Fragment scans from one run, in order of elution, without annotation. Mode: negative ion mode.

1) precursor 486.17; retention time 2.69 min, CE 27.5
large at m/z 191.99, 294.98, 383.11, 427.01.
medium at m/z 251.16, 261.05, 355.12, 384.15, 442.13, 468.14.
small at m/z 190.08, 223.21, 249.12, 338.10, 427.98, 441.43, 444.21, 469.18, 476.55.

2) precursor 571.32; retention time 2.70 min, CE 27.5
large at m/z 409.28, 451.30, 481.22.
medium at m/z 410.41, 452.34, 482.36, 493.44, 511.36, 553.18, 554.14.
small at m/z 492.10, 512.29, 522.70, 526.98, 535.32, 562.27.

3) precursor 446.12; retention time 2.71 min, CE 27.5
large at m/z 366.13.
medium at m/z 334.07, 364.24, 367.17.

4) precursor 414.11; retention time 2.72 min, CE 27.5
large at m/z 338.07, 355.04.
medium at m/z 396.09.
small at m/z 397.04.

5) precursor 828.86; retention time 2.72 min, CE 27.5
large at m/z 338.02, 414.04.
medium at m/z 355.16.
small at m/z 294.22.

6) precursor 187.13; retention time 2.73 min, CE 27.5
large at m/z 79.84, 80.84, 106.98, 186.97.
small at m/z 108.05, 124.97, 143.10.

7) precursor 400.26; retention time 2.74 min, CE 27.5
large at m/z 192.03, 383.11.
medium at m/z 190.03, 207.00, 384.12.
small at m/z 382.17.

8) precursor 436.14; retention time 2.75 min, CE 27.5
large at m/z 360.04, 377.07.
medium at m/z 361.12, 378.04, 419.01.
small at m/z 245.12, 420.04.

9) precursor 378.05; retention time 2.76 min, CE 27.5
large at m/z 334.04, 360.99.
small at m/z 287.23, 335.09.

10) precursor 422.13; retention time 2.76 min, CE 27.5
large at m/z 405.05.
medium at m/z 378.14, 406.08.

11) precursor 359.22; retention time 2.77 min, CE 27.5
large at m/z 207.03, 342.04.
medium at m/z 190.02, 316.04, 343.19.
small at m/z 150.96.

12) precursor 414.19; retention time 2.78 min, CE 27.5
large at m/z 338.14, 355.10.
medium at m/z 396.16.
small at m/z 282.11, 356.19, 397.09.

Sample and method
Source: Rattus norvegicus
Mass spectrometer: Thermo Q Exactive Orbitrap
Material: brain tissue
Method: negative mode, reversed phase C18-PFP
Sample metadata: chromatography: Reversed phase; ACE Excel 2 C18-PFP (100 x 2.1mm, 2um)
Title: Cocaine administration and withdrawal
